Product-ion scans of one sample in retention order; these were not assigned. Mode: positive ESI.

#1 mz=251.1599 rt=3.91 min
{85.1021 <0.09>; 105.0725 <0.06>; 106.0197 <0.06>; 123.0342 <0.07>; 123.0828 <0.06>; 133.0604 <0.07>; 133.9647 <0.08>; 179.0770 <0.09>; 198.9360 <0.07>; 203.1091 <0.08>; 205.0779 <0.09>; 227.1658 <0.06>; 229.1149 <0.09>; 233.1546 <0.08>; 234.9483 <0.14>; 235.0490 <0.05>; 246.9726 <0.08>; 251.1609 <1.00>}

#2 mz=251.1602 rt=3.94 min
{116.9851 <0.08>; 133.0650 <0.08>; 151.1138 <0.05>; 166.9199 <0.06>; 173.1311 <0.08>; 191.1766 <0.08>; 215.1489 <0.10>; 216.9345 <0.10>; 233.1052 <0.05>; 233.1508 <0.08>; 235.1652 <0.08>; 241.0776 <0.10>; 242.0929 <0.12>; 245.0735 <0.06>; 251.1631 <1.00>}

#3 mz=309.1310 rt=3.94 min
{159.1069 <0.23>; 161.0648 <0.18>; 165.0853 <0.29>; 182.9325 <0.23>; 195.0648 <0.16>; 221.0959 <0.21>; 223.1349 <0.18>; 227.1569 <0.20>; 235.0888 <0.20>; 247.1355 <0.17>; 249.1400 <0.22>; 251.1590 <0.24>; 257.1594 <0.22>; 257.1849 <0.22>; 263.1531 <0.19>; 270.0071 <0.20>; 289.1374 <0.16>; 292.1965 <0.23>; 293.1777 <0.28>; 307.1154 <0.16>; 307.1489 <0.33>; 309.1324 <1.00>}

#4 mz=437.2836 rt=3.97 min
{109.1012 <0.67>; 205.0864 <0.72>; 209.0611 <0.64>; 210.1856 <0.74>; 217.0780 <0.74>; 223.0722 <0.64>; 223.1674 <0.87>; 231.1238 <0.64>; 237.0438 <0.64>; 251.1570 <1.00>; 268.1090 <0.92>; 268.1678 <0.74>; 291.1080 <0.64>; 292.1350 <0.72>; 329.2173 <0.87>; 331.0916 <0.97>; 361.0596 <0.69>; 367.8496 <0.69>; 371.1494 <0.85>; 371.2108 <0.97>; 383.0329 <0.74>; 435.2410 <1.00>}

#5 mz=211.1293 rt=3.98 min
{95.0844 <0.08>; 99.0396 <0.13>; 99.0872 <0.10>; 148.9330 <0.11>; 149.0605 <0.19>; 151.0647 <0.12>; 153.0932 <0.08>; 157.0711 <0.07>; 175.0279 <0.10>; 175.1518 <0.11>; 195.0229 <0.08>; 211.1298 <1.00>}

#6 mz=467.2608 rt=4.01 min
{101.0594 <0.20>; 151.1093 <0.21>; 161.9934 <0.21>; 232.1178 <0.23>; 233.1140 <0.38>; 238.9454 <0.25>; 241.1082 <0.20>; 252.1260 <0.39>; 261.1080 <0.31>; 265.1381 <0.22>; 326.9697 <0.23>; 345.0895 <0.22>; 351.1870 <0.20>; 359.0264 <0.21>; 368.2046 <0.20>; 399.7204 <0.20>; 400.6725 <0.28>; 425.2304 <0.21>; 431.2554 <0.23>; 449.2603 <0.52>; 465.2674 <0.22>; 467.2654 <1.00>}

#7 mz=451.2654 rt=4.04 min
{125.0947 <0.21>; 174.1095 <0.15>; 192.0694 <0.17>; 209.0742 <0.33>; 224.0874 <0.17>; 240.9999 <0.18>; 262.0651 <0.17>; 263.1042 <0.20>; 263.8218 <0.19>; 281.0736 <0.16>; 289.1877 <0.16>; 295.1343 <0.16>; 299.0715 <0.18>; 335.1794 <0.49>; 335.2315 <0.19>; 349.1708 <0.16>; 393.2207 <0.29>; 394.2354 <0.30>; 400.2102 <0.20>; 435.2762 <0.16>; 449.2507 <0.21>; 451.2657 <1.00>}

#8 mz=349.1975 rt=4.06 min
{114.0506 <0.11>; 149.0546 <0.09>; 162.0974 <0.13>; 163.0445 <0.08>; 171.1139 <0.11>; 191.1103 <0.08>; 195.0925 <0.09>; 196.1621 <0.13>; 229.1842 <0.13>; 238.0935 <0.09>; 261.0507 <0.08>; 271.2059 <0.13>; 277.2109 <0.09>; 283.0806 <0.15>; 287.0988 <0.09>; 289.1303 <0.12>; 297.2423 <0.09>; 301.0760 <0.10>; 325.0677 <0.08>; 340.6572 <0.10>; 347.1942 <0.10>; 349.1958 <1.00>}

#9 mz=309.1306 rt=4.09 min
{99.0812 <0.34>; 107.0722 <0.23>; 153.0908 <0.21>; 156.0594 <0.27>; 167.0690 <0.19>; 177.0891 <0.18>; 193.0838 <0.18>; 195.0174 <0.20>; 216.8844 <0.23>; 235.0642 <0.25>; 237.1450 <0.22>; 242.1175 <0.27>; 257.1911 <0.20>; 258.1373 <0.30>; 269.1241 <0.20>; 288.0647 <0.25>; 289.1304 <0.27>; 290.1641 <0.30>; 291.1113 <0.30>; 291.1725 <0.38>; 291.1963 <0.24>; 309.1297 <1.00>}

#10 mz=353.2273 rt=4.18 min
{165.0749 <0.15>; 188.0747 <0.12>; 231.1055 <0.10>; 234.1429 <0.14>; 255.0524 <0.16>; 257.1462 <0.14>; 262.1006 <0.15>; 276.1226 <0.18>; 278.8678 <0.09>; 297.1289 <0.16>; 299.1646 <0.10>; 308.1873 <0.16>; 328.2421 <0.16>; 333.1674 <0.10>; 333.2073 <0.16>; 337.1998 <0.12>; 337.2437 <0.12>; 345.0599 <0.09>; 346.0298 <0.16>; 351.1683 <0.12>; 351.2098 <0.14>; 353.2291 <1.00>}

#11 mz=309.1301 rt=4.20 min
{99.0773 <0.23>; 107.0474 <0.20>; 127.0716 <0.16>; 147.1158 <0.13>; 149.0959 <0.21>; 186.1353 <0.23>; 195.0886 <0.20>; 201.0848 <0.16>; 207.0618 <0.22>; 211.1133 <0.26>; 211.1683 <0.15>; 246.0157 <0.14>; 254.0580 <0.13>; 271.0648 <0.14>; 289.0795 <0.14>; 289.1777 <0.17>; 290.1674 <0.13>; 291.1873 <0.19>; 293.1433 <0.16>; 294.0954 <0.15>; 307.1674 <0.14>; 309.1289 <1.00>}

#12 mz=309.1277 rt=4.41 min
{97.1017 <0.23>; 129.0572 <0.22>; 159.0844 <0.21>; 163.1135 <0.25>; 165.0599 <0.25>; 166.0823 <0.26>; 174.1573 <0.31>; 201.1642 <0.26>; 202.1172 <0.25>; 203.0498 <0.32>; 204.0783 <0.32>; 221.9763 <0.41>; 225.1236 <0.22>; 246.9009 <0.25>; 249.0648 <0.25>; 273.8858 <0.25>; 281.1444 <0.27>; 300.0822 <0.28>; 305.1573 <0.23>; 307.2178 <0.22>; 307.2454 <0.25>; 309.1280 <1.00>}

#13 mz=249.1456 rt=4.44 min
{87.0811 <0.09>; 95.0496 <0.10>; 115.9578 <0.11>; 116.1144 <0.08>; 135.0851 <0.07>; 136.0705 <0.12>; 156.1492 <0.10>; 162.1280 <0.06>; 184.0709 <0.15>; 190.0521 <0.06>; 191.0362 <0.12>; 193.0868 <0.10>; 217.1428 <0.13>; 218.0917 <0.12>; 224.9263 <0.05>; 228.2297 <0.11>; 235.1805 <0.12>; 249.1456 <1.00>}

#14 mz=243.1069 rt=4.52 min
{113.0599 <1.00>; 114.0622 <0.11>; 114.8879 <0.13>; 155.8952 <0.06>; 164.0964 <0.18>; 167.0201 <0.13>; 180.0722 <0.15>; 208.2268 <0.05>; 209.0668 <0.21>; 231.0480 <0.11>; 232.1026 <0.17>}

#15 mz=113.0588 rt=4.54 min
{113.0130 <0.07>; 113.0590 <1.00>; 113.0935 <0.10>}

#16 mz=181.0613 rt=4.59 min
{121.1003 <0.46>; 131.0010 <0.39>; 141.9567 <0.40>; 143.0025 <0.28>; 146.0046 <0.51>; 153.0244 <0.51>; 159.9696 <0.36>; 161.0142 <0.63>; 163.0345 <0.40>; 163.0549 <0.60>; 172.0564 <0.76>; 177.9848 <0.61>; 179.0211 <0.24>; 181.0611 <1.00>}

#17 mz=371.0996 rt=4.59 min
{113.0610 <0.10>; 124.9970 <0.11>; 142.9983 <0.09>; 145.0139 <0.16>; 153.0910 <0.10>; 181.0171 <0.14>; 181.0399 <0.11>; 213.0247 <0.11>; 213.0470 <0.20>; 240.2404 <0.12>; 245.0767 <0.11>; 249.0578 <0.13>; 257.0700 <0.11>; 275.0751 <0.36>; 287.0586 <0.11>; 288.0819 <0.12>; 310.0996 <0.18>; 319.0711 <0.11>; 319.0960 <0.12>; 369.1254 <0.17>; 369.2208 <0.13>; 371.1028 <1.00>}

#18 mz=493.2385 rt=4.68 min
{101.0636 <0.16>; 107.0827 <0.22>; 165.1111 <0.19>; 183.0754 <0.16>; 205.0639 <0.20>; 227.1391 <0.17>; 242.1179 <0.16>; 245.1464 <0.19>; 249.1093 <0.26>; 277.1351 <0.18>; 285.1320 <0.17>; 292.1150 <0.20>; 296.2514 <0.17>; 347.2133 <0.19>; 373.1284 <0.17>; 391.0651 <0.18>; 403.0728 <0.21>; 445.0959 <0.23>; 456.8142 <0.16>; 491.2844 <0.31>; 491.3153 <0.21>; 493.2394 <1.00>}

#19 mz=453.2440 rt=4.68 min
{101.0576 <0.13>; 161.0548 <0.18>; 177.1344 <0.15>; 195.0928 <0.17>; 209.1133 <0.26>; 210.1166 <0.13>; 223.1142 <0.14>; 223.1410 <0.13>; 246.1483 <0.20>; 253.1071 <0.14>; 265.1390 <0.23>; 281.1478 <0.14>; 303.9514 <0.13>; 319.1887 <0.14>; 351.2296 <0.17>; 358.9630 <0.18>; 393.9096 <0.16>; 394.6926 <0.21>; 407.1532 <0.14>; 433.2564 <0.30>; 451.2688 <0.15>; 453.2492 <1.00>}

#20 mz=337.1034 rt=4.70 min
{95.0865 <0.19>; 166.0721 <0.19>; 175.1521 <0.24>; 179.0079 <0.23>; 183.0970 <0.25>; 189.0186 <0.19>; 189.1254 <0.27>; 217.0226 <0.19>; 217.0725 <0.24>; 222.0684 <0.25>; 235.0951 <0.23>; 243.0919 <0.32>; 249.0617 <0.27>; 249.1025 <0.29>; 289.0902 <0.20>; 303.1396 <0.22>; 303.1638 <0.25>; 307.8909 <0.20>; 335.1266 <0.24>; 335.1877 <0.60>; 335.2253 <0.24>; 337.1065 <1.00>}

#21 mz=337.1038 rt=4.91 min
{127.0337 <0.22>; 130.0638 <0.22>; 205.0840 <0.23>; 207.1827 <0.24>; 209.1221 <0.20>; 229.0340 <0.20>; 237.0229 <0.22>; 241.0687 <0.18>; 247.0889 <0.21>; 263.0762 <0.20>; 271.0000 <0.17>; 277.1420 <0.19>; 289.0904 <0.18>; 292.1527 <0.27>; 302.1109 <0.30>; 319.1320 <0.18>; 319.1889 <0.16>; 329.0049 <0.21>; 329.7856 <0.23>; 335.1779 <0.23>; 335.2356 <0.19>; 337.1053 <1.00>}

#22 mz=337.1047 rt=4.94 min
{125.0907 <0.20>; 139.9755 <0.10>; 178.0607 <0.16>; 188.9283 <0.10>; 193.0787 <0.16>; 200.1798 <0.15>; 203.1379 <0.13>; 209.1422 <0.20>; 213.0483 <0.20>; 235.0830 <0.11>; 242.1490 <0.15>; 255.0595 <0.13>; 265.2056 <0.15>; 277.1419 <0.10>; 290.9217 <0.20>; 299.1964 <0.12>; 302.8867 <0.13>; 317.2066 <0.13>; 319.1284 <0.13>; 319.2002 <0.10>; 335.2195 <0.14>; 337.1060 <1.00>}

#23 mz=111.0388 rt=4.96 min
{90.5247 <0.25>; 97.9882 <0.29>; 98.5093 <0.28>; 99.0081 <0.24>; 99.5319 <1.00>}

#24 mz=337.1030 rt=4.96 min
{95.0865 <0.16>; 121.0127 <0.11>; 190.0769 <0.14>; 192.0975 <0.18>; 193.1312 <0.07>; 201.0908 <0.18>; 205.1095 <0.15>; 231.0515 <0.09>; 232.1274 <0.19>; 245.0831 <0.13>; 256.2662 <0.13>; 267.0019 <0.09>; 277.1351 <0.09>; 279.1412 <0.17>; 291.1186 <0.17>; 312.9328 <0.07>; 320.1892 <0.12>; 320.2177 <0.13>; 331.6794 <0.13>; 335.1631 <0.17>; 335.2202 <0.32>; 337.1045 <1.00>}

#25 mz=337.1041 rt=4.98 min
{111.0821 <0.15>; 126.0948 <0.15>; 150.0605 <0.14>; 208.1265 <0.12>; 210.1107 <0.23>; 219.0928 <0.19>; 228.0973 <0.18>; 233.1508 <0.14>; 251.0959 <0.13>; 263.0885 <0.12>; 269.0394 <0.16>; 289.9100 <0.17>; 296.8754 <0.13>; 313.0735 <0.20>; 332.1762 <0.15>; 334.1209 <0.12>; 334.9332 <0.13>; 335.0790 <0.26>; 335.1819 <0.19>; 335.2171 <0.22>; 335.2503 <0.14>; 337.1043 <1.00>}

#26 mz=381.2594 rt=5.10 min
{87.0422 <0.14>; 107.0518 <0.19>; 165.1495 <0.14>; 215.1462 <0.09>; 239.1369 <0.15>; 249.1529 <0.14>; 257.1533 <0.11>; 261.0641 <0.14>; 263.0758 <0.15>; 279.1679 <0.10>; 293.1098 <0.09>; 319.2244 <0.14>; 325.1043 <0.11>; 343.1693 <0.13>; 343.2690 <0.16>; 345.2346 <0.10>; 348.1789 <0.13>; 350.2108 <0.15>; 354.1086 <0.11>; 359.1405 <0.10>; 379.2516 <0.12>; 381.2619 <1.00>}

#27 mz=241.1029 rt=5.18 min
{99.0813 <0.16>; 113.0639 <0.17>; 119.0186 <0.17>; 127.0538 <0.06>; 129.0956 <0.15>; 137.9915 <0.12>; 155.9875 <0.15>; 181.1162 <0.14>; 196.1316 <0.14>; 212.0725 <0.13>; 217.0460 <0.12>; 217.0710 <0.12>; 218.1133 <0.18>; 223.1260 <0.15>; 223.1676 <0.16>; 225.0667 <0.10>; 225.1474 <0.12>; 241.1036 <1.00>}

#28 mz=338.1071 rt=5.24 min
{138.0966 <0.30>; 139.1118 <0.44>; 165.9204 <0.43>; 170.0761 <0.93>; 179.1488 <0.59>; 207.0331 <0.30>; 207.0962 <0.43>; 223.0811 <0.57>; 223.1317 <0.41>; 227.1026 <0.37>; 245.1014 <0.54>; 272.8942 <0.46>; 274.3437 <0.31>; 277.1313 <0.31>; 297.1565 <0.43>; 299.1509 <0.41>; 315.1980 <0.44>; 316.8974 <0.37>; 319.0458 <0.31>; 321.1944 <0.35>; 336.2264 <1.00>; 338.1074 <0.80>}

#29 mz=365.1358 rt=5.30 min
{181.1213 <0.18>; 184.0842 <0.21>; 184.9390 <0.18>; 193.1640 <0.33>; 205.1205 <0.08>; 225.1232 <0.21>; 234.9053 <0.22>; 241.1299 <0.18>; 241.1515 <0.29>; 243.1069 <0.22>; 246.1500 <0.32>; 301.2107 <0.17>; 302.2589 <0.21>; 309.0970 <0.21>; 327.1571 <0.18>; 339.1922 <0.22>; 342.8808 <0.14>; 345.2561 <0.15>; 363.1660 <0.18>; 363.2126 <0.58>; 363.2386 <0.18>; 365.1366 <1.00>}

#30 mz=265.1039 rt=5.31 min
{101.0614 <1.00>; 161.0342 <0.70>; 201.1441 <0.62>; 203.1431 <0.62>; 208.1262 <0.75>; 212.9838 <0.67>; 229.1148 <0.57>; 230.9300 <0.80>; 231.9388 <0.87>; 243.9149 <0.48>; 245.1013 <0.57>; 246.8566 <0.50>}

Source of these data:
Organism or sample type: Homo sapiens
Instrument: maXis
Clinical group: healthy
Material: skin swab, upper back
Method: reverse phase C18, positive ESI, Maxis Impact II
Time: Week 5
Dataset: Lululemon clothes study
MassIVE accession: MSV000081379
